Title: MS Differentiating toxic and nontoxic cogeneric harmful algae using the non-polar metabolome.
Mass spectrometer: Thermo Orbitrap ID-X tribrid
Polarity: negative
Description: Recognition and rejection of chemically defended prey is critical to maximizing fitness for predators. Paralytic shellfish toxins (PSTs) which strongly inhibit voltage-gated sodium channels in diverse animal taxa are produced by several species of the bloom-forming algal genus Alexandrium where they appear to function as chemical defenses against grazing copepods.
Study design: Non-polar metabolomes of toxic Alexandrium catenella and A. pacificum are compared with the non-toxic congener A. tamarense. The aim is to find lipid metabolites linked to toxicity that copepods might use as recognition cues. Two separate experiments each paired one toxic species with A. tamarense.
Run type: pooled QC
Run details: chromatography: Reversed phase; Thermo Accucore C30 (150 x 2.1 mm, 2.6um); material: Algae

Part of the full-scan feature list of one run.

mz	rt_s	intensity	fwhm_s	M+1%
864.604	222	1.3e5	5	-
677.572	222	1.3e5	7	66
719.510	222	1.2e5	8	-
337.029	222	1.1e5	17	-
535.474	222	1.1e5	9	-
736.618	222	1.1e5	10	-
881.602	222	1.0e5	14	-
383.353	222	1.0e5	2	-
811.498	222	1.0e5	6	-
879.595	222	6.3e5	5	-
847.569	222	6.1e5	5	51
746.469	222	6.0e5	4	-
299.099	222	4.3e5	8	-
451.416	222	2.2e5	7	-
758.498	222	2.1e5	4	58
651.557	222	2.1e5	7	40
1361.918	222	1.6e5	3	90
720.448	222	1.5e5	4	-
665.572	222	1.1e5	6	-
635.525	222	1.1e5	7	-
218.989	222	1.0e5	4	-
686.500	223	3.6e5	3	44
686.476	223	3.0e5	5	44
664.516	223	2.3e5	6	32
1102.252	223	1.9e5	3	-
579.499	223	1.8e5	6	-
159.975	223	1.8e5	6	-
1101.252	223	1.3e5	3	-
505.011	223	1.2e5	12	-
663.593	223	1.2e5	9	-
1161.636	223	1.1e5	3	-
968.684	223	1.1e5	6	88
241.011	223	1.1e5	10	-
455.014	223	1.1e5	14	-
273.017	223	1.0e5	20	-
1239.652	224	3.1e5	4	74
863.601	224	2.1e5	6	-
695.525	224	1.5e5	4	67
815.452	224	1.4e5	4	44
716.504	224	1.2e5	3	-
